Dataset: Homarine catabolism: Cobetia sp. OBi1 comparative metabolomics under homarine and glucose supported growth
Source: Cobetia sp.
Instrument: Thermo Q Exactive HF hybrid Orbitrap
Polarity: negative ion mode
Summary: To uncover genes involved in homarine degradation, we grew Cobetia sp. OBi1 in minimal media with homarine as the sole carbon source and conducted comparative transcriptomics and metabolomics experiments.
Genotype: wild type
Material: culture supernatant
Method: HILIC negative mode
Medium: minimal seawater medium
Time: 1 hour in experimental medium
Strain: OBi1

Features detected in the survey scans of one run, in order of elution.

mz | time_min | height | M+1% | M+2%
204.089 | 15.93 | 1.0e5 | - | -
98.035 | 15.93 | 1.0e5 | - | -
110.024 | 15.93 | 1.0e5 | - | -
237.125 | 15.93 | 9.7e4 | - | -
143.071 | 15.93 | 7.6e4 | - | -
138.066 | 15.95 | 3.0e5 | - | -
61.009 | 15.95 | 1.7e5 | - | -
284.268 | 15.95 | 9.0e4 | - | -
235.122 | 15.95 | 8.6e4 | - | -
99.008 | 15.95 | 6.4e4 | - | -
115.014 | 15.98 | 8.1e4 | - | -
127.014 | 15.98 | 6.6e4 | - | -
172.970 | 16.01 | 8.0e4 | - | -
165.019 | 16.04 | 1.3e5 | - | -
158.072 | 16.04 | 6.8e4 | - | -
230.105 | 16.04 | 6.1e4 | - | -
209.009 | 16.06 | 9.4e4 | - | -
224.930 | 16.06 | 8.9e4 | - | -
61.036 | 16.08 | 7.9e4 | - | -
220.936 | 16.09 | 1.1e5 | - | -
71.013 | 16.11 | 8.1e4 | - | -
140.965 | 16.12 | 7.6e4 | - | -
138.940 | 16.12 | 6.1e4 | - | -
102.055 | 16.14 | 9.7e4 | - | -
147.030 | 16.14 | 9.4e4 | - | -
82.960 | 16.16 | 7.6e4 | - | -
262.908 | 16.16 | 6.4e4 | - | -
93.019 | 16.17 | 1.3e5 | - | -
120.971 | 16.17 | 9.5e4 | - | -
206.163 | 16.17 | 8.6e4 | - | -
250.948 | 16.17 | 8.2e4 | - | -
132.019 | 16.17 | 8.2e4 | - | -
66.009 | 16.19 | 4.6e5 | - | -
92.050 | 16.19 | 3.4e5 | - | -
98.024 | 16.19 | 3.3e5 | - | -
76.987 | 16.19 | 2.0e5 | - | -
84.019 | 16.19 | 2.0e5 | - | -
203.093 | 16.19 | 1.4e5 | - | -
158.016 | 16.19 | 9.2e4 | - | -
164.065 | 16.19 | 8.4e4 | - | -
151.062 | 16.19 | 7.9e4 | - | -
143.035 | 16.19 | 6.7e4 | - | -
116.928 | 16.20 | 5.3e5 | - | -
157.011 | 16.20 | 1.8e5 | - | -
61.009 | 16.20 | 1.7e5 | - | -
239.105 | 16.20 | 6.8e4 | - | -
237.125 | 16.22 | 8.7e4 | - | -
61.027 | 16.22 | 8.1e4 | - | -
249.970 | 16.22 | 7.6e4 | - | -
185.083 | 16.24 | 1.3e5 | - | -
196.062 | 16.24 | 1.0e5 | - | -
129.055 | 16.24 | 9.7e4 | - | -
154.062 | 16.24 | 9.4e4 | - | -
200.094 | 16.24 | 9.4e4 | - | -
158.047 | 16.24 | 9.4e4 | - | -
115.050 | 16.24 | 7.5e4 | - | -
141.000 | 16.25 | 3.3e5 | - | -
159.011 | 16.25 | 8.4e4 | - | -
116.034 | 16.25 | 8.0e4 | - | -
210.059 | 16.27 | 4.3e5 | - | -
84.008 | 16.27 | 2.7e5 | - | -
125.071 | 16.27 | 7.1e4 | - | -
87.008 | 16.28 | 1.9e5 | - | -
104.024 | 16.28 | 1.5e5 | - | -
61.001 | 16.30 | 3.5e5 | - | -
136.948 | 16.30 | 1.2e5 | - | -
115.075 | 16.31 | 2.6e5 | - | -
283.630 | 16.31 | 9.1e4 | - | -
112.014 | 16.31 | 7.3e4 | - | -
215.083 | 16.31 | 6.1e4 | - | -
140.046 | 16.33 | 1.8e5 | - | -
160.062 | 16.33 | 1.1e5 | - | -
102.055 | 16.33 | 9.7e4 | - | -
243.100 | 16.33 | 8.9e4 | - | -
115.014 | 16.33 | 8.2e4 | - | -
66.009 | 16.35 | 5.1e5 | - | -
90.009 | 16.35 | 4.5e5 | - | -
184.063 | 16.35 | 2.2e5 | - | -
152.046 | 16.35 | 2.0e5 | - | -
96.008 | 16.35 | 2.0e5 | - | -
178.062 | 16.35 | 1.8e5 | - | -
210.079 | 16.35 | 1.5e5 | - | -
139.937 | 16.35 | 1.5e5 | - | -
94.004 | 16.35 | 1.2e5 | - | -
146.055 | 16.35 | 1.1e5 | - | -
119.060 | 16.35 | 1.1e5 | - | -
151.062 | 16.35 | 9.9e4 | - | -
117.045 | 16.35 | 9.5e4 | - | -
142.040 | 16.35 | 8.8e4 | - | -
151.051 | 16.35 | 8.2e4 | - | -
141.066 | 16.35 | 8.1e4 | - | -
135.019 | 16.35 | 7.2e4 | - | -
184.938 | 16.36 | 2.1e5 | - | -
93.020 | 16.36 | 8.8e4 | - | -
63.961 | 16.38 | 6.3e4 | - | -
205.073 | 16.39 | 9.8e4 | - | -
320.896 | 16.41 | 8.5e4 | - | -
237.124 | 16.41 | 7.3e4 | - | -
159.011 | 16.41 | 6.8e4 | - | -
61.998 | 16.42 | 2.2e5 | - | -
290.903 | 16.42 | 8.3e4 | - | -
276.932 | 16.42 | 6.6e4 | - | -
109.941 | 16.46 | 2.4e5 | - | -
111.936 | 16.46 | 1.0e5 | - | -
186.933 | 16.49 | 9.8e4 | - | -
235.122 | 16.49 | 7.0e4 | - | -
99.008 | 16.50 | 6.0e4 | - | -
248.080 | 16.52 | 5.9e4 | - | -
254.920 | 16.53 | 6.1e4 | - | -
76.003 | 16.57 | 1.5e5 | - | -
66.009 | 16.58 | 4.1e5 | - | -
227.150 | 16.58 | 1.1e5 | - | -
185.010 | 16.58 | 1.1e5 | - | -
108.019 | 16.60 | 3.3e5 | - | -
173.046 | 16.60 | 2.9e5 | - | -
146.072 | 16.60 | 2.4e5 | - | -
161.046 | 16.60 | 2.3e5 | - | -
201.078 | 16.60 | 2.0e5 | - | -
164.046 | 16.60 | 2.0e5 | - | -
138.030 | 16.60 | 1.7e5 | - | -
179.057 | 16.60 | 1.4e5 | - | -
200.094 | 16.60 | 1.4e5 | - | -
174.067 | 16.60 | 1.3e5 | - | -
203.093 | 16.60 | 1.2e5 | - | -
151.062 | 16.60 | 9.4e4 | - | -
135.019 | 16.60 | 9.4e4 | - | -
117.045 | 16.60 | 8.7e4 | - | -
117.020 | 16.60 | 7.9e4 | - | -
284.268 | 16.60 | 7.6e4 | - | -
229.084 | 16.60 | 7.2e4 | - | -
217.073 | 16.60 | 7.0e4 | - | -
115.050 | 16.60 | 6.4e4 | - | -
137.054 | 16.60 | 6.4e4 | - | -
133.051 | 16.61 | 5.1e5 | - | -
90.009 | 16.61 | 5.0e5 | - | -
175.062 | 16.61 | 4.6e5 | - | -
107.043 | 16.61 | 4.6e5 | - | -
162.067 | 16.61 | 4.4e5 | - | -
186.078 | 16.61 | 3.9e5 | - | -
121.040 | 16.61 | 3.6e5 | - | -
189.078 | 16.61 | 3.6e5 | - | -
147.067 | 16.61 | 3.5e5 | - | -
93.008 | 16.61 | 2.8e5 | - | -
177.078 | 16.61 | 2.8e5 | - | -
144.056 | 16.61 | 2.8e5 | - | -
202.073 | 16.61 | 2.7e5 | - | -
187.062 | 16.61 | 2.7e5 | - | -
119.024 | 16.61 | 2.7e5 | - | -
190.073 | 16.61 | 2.7e5 | - | -
172.062 | 16.61 | 2.6e5 | - | -
116.024 | 16.61 | 2.5e5 | - | -
198.078 | 16.61 | 2.4e5 | - | -
160.051 | 16.61 | 2.3e5 | - | -
89.013 | 16.61 | 2.2e5 | - | -
166.062 | 16.61 | 2.1e5 | - | -
96.056 | 16.61 | 1.8e5 | - | -
216.089 | 16.61 | 1.7e5 | - | -
94.029 | 16.61 | 1.7e5 | - | -
120.019 | 16.61 | 1.6e5 | - | -
188.057 | 16.61 | 1.5e5 | - | -
156.056 | 16.61 | 1.5e5 | - | -
178.062 | 16.61 | 1.5e5 | - | -
228.089 | 16.61 | 1.5e5 | - | -
191.057 | 16.61 | 1.4e5 | - | -
142.040 | 16.61 | 1.3e5 | - | -
255.100 | 16.61 | 1.3e5 | - | -
174.078 | 16.61 | 1.3e5 | - | -
151.051 | 16.61 | 1.2e5 | - | -
205.073 | 16.61 | 1.2e5 | - | -
162.078 | 16.61 | 1.2e5 | - | -
200.057 | 16.61 | 1.2e5 | - | -
158.035 | 16.61 | 1.2e5 | - | -
232.084 | 16.61 | 9.8e4 | - | -
169.051 | 16.61 | 9.7e4 | - | -
155.036 | 16.61 | 9.1e4 | - | -
172.051 | 16.61 | 9.0e4 | - | -
243.100 | 16.61 | 8.9e4 | - | -
143.036 | 16.61 | 8.5e4 | - | -
180.077 | 16.61 | 8.2e4 | - | -
115.029 | 16.61 | 8.2e4 | - | -
165.041 | 16.61 | 7.4e4 | - | -
162.030 | 16.61 | 7.3e4 | - | -
133.040 | 16.63 | 2.2e5 | - | -
173.083 | 16.63 | 2.1e5 | - | -
134.071 | 16.63 | 1.6e5 | - | -
165.078 | 16.63 | 1.6e5 | - | -
196.063 | 16.63 | 1.4e5 | - | -
224.930 | 16.63 | 1.0e5 | - | -
406.903 | 16.63 | 8.7e4 | - | -
102.019 | 16.63 | 7.8e4 | - | -
137.046 | 16.63 | 7.5e4 | - | -
141.030 | 16.63 | 7.3e4 | - | -
113.023 | 16.63 | 6.7e4 | - | -
150.067 | 16.64 | 5.5e5 | - | -
124.051 | 16.64 | 4.0e5 | - | -
149.046 | 16.64 | 3.3e5 | - | -
225.089 | 16.64 | 1.7e5 | - | -
191.093 | 16.64 | 1.5e5 | - | -
230.105 | 16.64 | 9.3e4 | - | -
235.122 | 16.64 | 8.8e4 | - | -
126.030 | 16.64 | 8.1e4 | - | -
204.913 | 16.64 | 7.1e4 | - | -
115.003 | 16.64 | 6.8e4 | - | -
170.047 | 16.64 | 6.6e4 | - | -
135.035 | 16.64 | 6.4e4 | - | -
186.933 | 16.66 | 8.8e4 | - | -
293.176 | 16.66 | 8.3e4 | - | -
85.040 | 16.66 | 6.8e4 | - | -
82.960 | 16.68 | 9.0e4 | - | -
146.024 | 16.68 | 6.8e4 | - | -
71.013 | 16.69 | 7.2e4 | - | -
157.011 | 16.71 | 1.4e5 | - | -
320.896 | 16.71 | 9.0e4 | - | -
101.035 | 16.71 | 8.9e4 | - | -
144.975 | 16.72 | 8.6e4 | - | -
160.062 | 16.74 | 1.2e5 | - | -
61.017 | 16.74 | 1.0e5 | - | -
198.022 | 16.74 | 6.7e4 | - | -
137.046 | 16.74 | 6.1e4 | - | -
61.036 | 16.75 | 8.7e4 | - | -
146.055 | 16.77 | 1.1e5 | - | -
230.105 | 16.77 | 9.4e4 | - | -
176.082 | 16.77 | 8.9e4 | - | -
135.019 | 16.77 | 7.3e4 | - | -
241.085 | 16.77 | 7.2e4 | - | -
199.073 | 16.77 | 6.5e4 | - | -
61.003 | 16.80 | 1.3e5 | - | -
159.011 | 16.80 | 8.7e4 | - | -
176.057 | 16.80 | 7.6e4 | - | -
196.976 | 16.82 | 1.8e5 | - | -
124.001 | 16.82 | 6.8e4 | - | -
84.027 | 16.85 | 7.8e4 | - | -
93.018 | 16.85 | 7.3e4 | - | -
117.045 | 16.85 | 7.0e4 | - | -
61.003 | 16.86 | 9.4e4 | - | -
73.016 | 16.86 | 6.0e4 | - | -
206.163 | 16.88 | 7.7e4 | - | -
112.003 | 16.88 | 6.7e4 | - | -
219.088 | 16.90 | 7.9e4 | - | -
61.036 | 16.90 | 7.9e4 | - | -
61.027 | 16.91 | 7.5e4 | - | -
215.083 | 16.91 | 6.2e4 | - | -
299.066 | 16.91 | 6.0e4 | - | -
227.202 | 16.94 | 5.8e4 | - | -
66.009 | 16.97 | 5.4e5 | - | -
104.024 | 16.97 | 1.9e5 | - | -
76.987 | 16.97 | 1.8e5 | - | -
158.047 | 16.97 | 1.4e5 | - | -
164.082 | 16.97 | 1.3e5 | - | -
174.067 | 16.97 | 1.1e5 | - | -
160.062 | 16.97 | 9.3e4 | - | -
179.057 | 16.97 | 9.1e4 | - | -
180.077 | 16.97 | 8.4e4 | - | -
162.030 | 16.97 | 8.2e4 | - | -
167.057 | 16.97 | 7.2e4 | - | -
165.041 | 16.97 | 6.9e4 | - | -
94.040 | 16.97 | 6.8e4 | - | -
146.055 | 16.97 | 6.3e4 | - | -
96.984 | 16.99 | 7.2e4 | - | -
162.078 | 16.99 | 7.2e4 | - | -
204.913 | 16.99 | 7.1e4 | - | -
169.051 | 17.02 | 6.3e4 | - | -
212.018 | 17.04 | 8.9e4 | - | -
294.904 | 17.04 | 7.2e4 | - | -
255.100 | 17.04 | 6.5e4 | - | -
157.011 | 17.05 | 1.7e5 | - | -
196.935 | 17.05 | 6.2e4 | - | -
61.036 | 17.09 | 7.3e4 | - | -
117.928 | 17.10 | 8.6e4 | - | -
61.009 | 17.14 | 1.5e5 | - | -
71.013 | 17.14 | 8.0e4 | - | -
198.023 | 17.14 | 7.6e4 | - | -
143.071 | 17.14 | 7.4e4 | - | -
314.887 | 17.15 | 9.6e4 | - | -
61.017 | 17.17 | 1.2e5 | - | -
116.034 | 17.17 | 8.2e4 | - | -
113.035 | 17.18 | 2.3e5 | - | -
76.003 | 17.18 | 1.7e5 | - | -
61.027 | 17.18 | 8.5e4 | - | -
270.992 | 17.20 | 1.2e5 | - | -
254.920 | 17.20 | 8.3e4 | - | -
206.163 | 17.20 | 6.9e4 | - | -
214.081 | 17.21 | 4.8e5 | - | -
101.060 | 17.21 | 2.0e5 | - | -
129.055 | 17.21 | 8.6e4 | - | -
76.969 | 17.23 | 3.7e5 | - | -
211.280 | 17.23 | 1.1e5 | - | -
325.185 | 17.26 | 1.2e5 | - | -
119.061 | 17.26 | 9.9e4 | - | -
79.029 | 17.26 | 7.3e4 | - | -
185.010 | 17.26 | 7.2e4 | - | -
164.065 | 17.26 | 7.1e4 | - | -
61.017 | 17.28 | 1.2e5 | - | -
328.879 | 17.28 | 8.0e4 | - | -
211.074 | 17.28 | 6.9e4 | - | -
137.046 | 17.28 | 6.5e4 | - | -
198.078 | 17.29 | 2.0e5 | - | -
93.020 | 17.29 | 1.0e5 | - | -
237.125 | 17.29 | 8.5e4 | - | -
127.014 | 17.29 | 8.0e4 | - | -
244.906 | 17.29 | 7.4e4 | - | -
108.019 | 17.31 | 4.5e5 | - | -
138.066 | 17.31 | 3.5e5 | - | -
125.035 | 17.31 | 3.4e5 | - | -
173.083 | 17.31 | 2.3e5 | - | -
160.062 | 17.31 | 1.9e5 | - | -
180.077 | 17.31 | 1.4e5 | - | -
152.035 | 17.31 | 1.3e5 | - | -
128.034 | 17.31 | 1.2e5 | - | -
174.078 | 17.31 | 1.2e5 | - | -
177.041 | 17.31 | 1.1e5 | - | -
99.008 | 17.31 | 1.0e5 | - | -
200.057 | 17.31 | 1.0e5 | - | -
85.040 | 17.31 | 9.7e4 | - | -
112.014 | 17.31 | 6.9e4 | - | -
299.066 | 17.33 | 6.3e4 | - | -
141.066 | 17.36 | 6.1e4 | - | -
61.998 | 17.37 | 2.2e5 | - | -
258.922 | 17.37 | 9.8e4 | - | -
88.039 | 17.37 | 6.6e4 | - | -
139.975 | 17.37 | 5.8e4 | - | -
126.030 | 17.40 | 7.9e4 | - | -
212.875 | 17.42 | 1.2e5 | - | -
113.023 | 17.42 | 6.2e4 | - | -
174.067 | 17.44 | 1.2e5 | - | -
244.906 | 17.44 | 9.5e4 | - | -
294.904 | 17.44 | 8.6e4 | - | -
284.268 | 17.44 | 8.4e4 | - | -
136.948 | 17.44 | 6.0e4 | - | -
238.095 | 17.45 | 1.1e5 | - | -
71.013 | 17.47 | 7.3e4 | - | -
224.930 | 17.48 | 8.7e4 | - | -
293.177 | 17.48 | 7.5e4 | - | -
96.008 | 17.51 | 1.6e5 | - | -
157.011 | 17.51 | 1.4e5 | - | -
176.082 | 17.51 | 9.9e4 | - | -
141.030 | 17.51 | 9.5e4 | - | -
156.056 | 17.51 | 9.5e4 | - | -
165.041 | 17.51 | 7.8e4 | - | -
249.970 | 17.51 | 7.2e4 | - | -
177.041 | 17.51 | 6.6e4 | - | -
171.067 | 17.53 | 5.2e5 | - | -
90.009 | 17.53 | 4.7e5 | - | -
149.046 | 17.53 | 3.3e5 | - | -
137.035 | 17.53 | 3.1e5 | - | -
93.008 | 17.53 | 3.0e5 | - | -
172.062 | 17.53 | 2.8e5 | - | -
190.073 | 17.53 | 2.4e5 | - | -
119.024 | 17.53 | 2.4e5 | - | -
173.046 | 17.53 | 2.1e5 | - | -
205.073 | 17.53 | 1.7e5 | - | -
122.967 | 17.53 | 1.6e5 | - | -
89.013 | 17.53 | 1.6e5 | - | -
117.020 | 17.53 | 1.5e5 | - | -
210.079 | 17.53 | 1.4e5 | - | -
84.019 | 17.53 | 1.4e5 | - | -
98.035 | 17.53 | 1.3e5 | - | -
228.089 | 17.53 | 1.2e5 | - | -
162.078 | 17.53 | 1.2e5 | - | -
196.062 | 17.53 | 1.1e5 | - | -
158.035 | 17.53 | 1.1e5 | - | -
159.030 | 17.53 | 1.1e5 | - | -
79.029 | 17.53 | 8.8e4 | - | -
169.051 | 17.53 | 8.8e4 | - | -
147.030 | 17.53 | 8.4e4 | - | -
283.630 | 17.53 | 8.3e4 | - | -
93.045 | 17.53 | 8.0e4 | - | -
117.045 | 17.53 | 7.9e4 | - | -
158.072 | 17.53 | 7.8e4 | - | -
149.035 | 17.53 | 7.2e4 | - | -
243.100 | 17.53 | 6.9e4 | - | -
190.062 | 17.53 | 6.5e4 | - | -
182.057 | 17.53 | 6.5e4 | - | -
172.051 | 17.55 | 6.9e4 | - | -
160.051 | 17.56 | 2.3e5 | - | -
116.024 | 17.56 | 1.9e5 | - | -
76.003 | 17.56 | 1.7e5 | - | -
76.987 | 17.56 | 1.7e5 | - | -
94.004 | 17.56 | 1.3e5 | - | -
119.061 | 17.56 | 1.2e5 | - | -
73.016 | 17.56 | 1.1e5 | - | -
151.062 | 17.56 | 9.9e4 | - | -
220.936 | 17.56 | 9.0e4 | - | -
239.105 | 17.56 | 6.9e4 | - | -
115.029 | 17.56 | 6.3e4 | - | -
135.019 | 17.56 | 6.0e4 | - | -
107.024 | 17.58 | 4.9e5 | - | -
65.997 | 17.58 | 3.6e5 | - | -
154.062 | 17.58 | 1.2e5 | - | -
227.153 | 17.58 | 1.0e5 | - | -
92.032 | 17.58 | 9.8e4 | - | -
176.046 | 17.58 | 7.7e4 | - | -
199.062 | 17.58 | 7.7e4 | - | -
207.088 | 17.58 | 7.6e4 | - | -
127.014 | 17.58 | 7.5e4 | - | -
117.928 | 17.61 | 7.0e4 | - | -
185.010 | 17.62 | 7.0e4 | - | -
143.071 | 17.62 | 6.5e4 | - | -
298.914 | 17.64 | 7.6e4 | - | -
66.009 | 17.66 | 4.5e5 | - | -
